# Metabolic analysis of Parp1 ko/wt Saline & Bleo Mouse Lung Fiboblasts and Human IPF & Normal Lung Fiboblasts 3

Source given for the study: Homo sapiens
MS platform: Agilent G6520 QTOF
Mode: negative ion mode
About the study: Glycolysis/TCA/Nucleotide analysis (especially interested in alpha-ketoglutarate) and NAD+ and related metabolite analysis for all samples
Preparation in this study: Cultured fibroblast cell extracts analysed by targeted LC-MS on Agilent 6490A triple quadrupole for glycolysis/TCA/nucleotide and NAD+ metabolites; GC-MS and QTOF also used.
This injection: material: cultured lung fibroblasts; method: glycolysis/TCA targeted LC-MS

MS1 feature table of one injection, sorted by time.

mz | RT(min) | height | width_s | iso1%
831.622 | 2.05 | 1.0e3 | 7 | -
359.296 | 2.05 | 9.3e2 | 17 | -
593.560 | 2.05 | 8.8e2 | 11 | -
617.475 | 2.05 | 7.5e2 | 10 | -
715.555 | 2.07 | 3.5e3 | 20 | -
373.294 | 2.07 | 2.8e3 | 26 | -
807.618 | 2.07 | 2.6e3 | 6 | -
625.699 | 2.07 | 2.4e3 | 9 | -
720.645 | 2.07 | 2.3e3 | 24 | -
633.454 | 2.07 | 1.9e3 | 7 | -
741.527 | 2.07 | 1.9e3 | 8 | -
638.571 | 2.07 | 1.9e3 | 12 | -
797.612 | 2.07 | 1.7e3 | 5 | -
568.507 | 2.07 | 1.6e3 | 17 | -
643.559 | 2.07 | 1.6e3 | 8 | -
663.525 | 2.07 | 1.5e3 | 8 | -
859.684 | 2.07 | 1.5e3 | 15 | -
539.518 | 2.07 | 1.4e3 | 21 | -
640.545 | 2.07 | 1.4e3 | 12 | -
522.488 | 2.07 | 8.1e2 | 15 | -
577.468 | 2.07 | 7.5e2 | 9 | -
734.659 | 2.09 | 3.6e3 | 21 | -
552.503 | 2.09 | 3.2e3 | 19 | 38
639.526 | 2.09 | 2.8e3 | 24 | 47
754.606 | 2.09 | 2.6e3 | 19 | -
614.533 | 2.09 | 2.6e3 | 18 | -
666.598 | 2.09 | 2.1e3 | 21 | -
626.707 | 2.09 | 1.8e3 | 21 | -
886.695 | 2.09 | 1.3e3 | 10 | -
786.602 | 2.10 | 3.2e3 | 19 | -
811.679 | 2.10 | 3.0e3 | 19 | -
690.582 | 2.10 | 2.8e3 | 15 | -
822.598 | 2.10 | 2.8e3 | 17 | -
815.607 | 2.10 | 2.8e3 | 18 | -
441.312 | 2.10 | 2.7e3 | 9 | -
780.583 | 2.10 | 2.5e3 | 14 | 52
632.593 | 2.10 | 1.8e3 | 25 | -
857.670 | 2.10 | 1.8e3 | 18 | 63
636.465 | 2.10 | 1.5e3 | 21 | -
856.664 | 2.10 | 1.4e3 | 6 | -
